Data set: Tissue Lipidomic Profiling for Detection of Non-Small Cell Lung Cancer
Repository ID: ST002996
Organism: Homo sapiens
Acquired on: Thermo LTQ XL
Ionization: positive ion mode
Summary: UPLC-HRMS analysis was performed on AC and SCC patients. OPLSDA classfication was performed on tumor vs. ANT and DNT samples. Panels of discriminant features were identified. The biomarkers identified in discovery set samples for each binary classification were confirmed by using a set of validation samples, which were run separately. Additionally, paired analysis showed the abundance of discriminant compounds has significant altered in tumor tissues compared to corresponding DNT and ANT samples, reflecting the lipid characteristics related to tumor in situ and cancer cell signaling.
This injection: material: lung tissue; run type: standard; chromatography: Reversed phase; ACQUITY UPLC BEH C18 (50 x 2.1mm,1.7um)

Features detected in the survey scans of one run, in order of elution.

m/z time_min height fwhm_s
288.922 11.17 9.6e4 8
450.083 11.17 9.5e4 25
313.199 11.17 9.4e4 8
166.086 11.17 9.0e4 7
452.395 11.17 8.9e4 9
421.053 11.19 1.7e5 692
587.549 11.19 8.1e4 7
121.127 11.21 1.0e5 7
429.240 11.21 1.0e5 25
441.298 11.23 1.4e5 35
304.024 11.23 1.1e5 49
371.316 11.23 9.8e4 18
537.166 11.23 7.6e4 8
266.123 11.25 1.2e5 18
1028.554 11.25 1.1e5 14
222.020 11.25 1.0e5 11
414.431 11.25 9.3e4 13
259.135 11.25 8.8e4 12
726.462 11.25 8.7e4 13
141.066 11.27 1.1e5 60
338.363 11.27 1.1e5 7
365.125 11.27 9.7e4 8
172.170 11.29 1.4e5 35
128.071 11.29 1.1e5 15
270.243 11.29 1.1e5 18
138.066 11.29 1.0e5 13
156.138 11.29 1.0e5 34
237.153 11.29 9.0e4 28
411.105 11.29 8.7e4 7
207.073 11.29 8.1e4 11
220.106 11.29 8.1e4 8
350.230 11.31 1.1e5 12
180.102 11.31 1.0e5 26
429.340 11.31 9.6e4 20
548.162 11.31 8.9e4 18
137.025 11.31 8.6e4 8
173.081 11.33 1.6e5 15
731.627 11.33 1.2e5 22
227.183 11.33 1.1e5 27
272.258 11.33 1.0e5 24
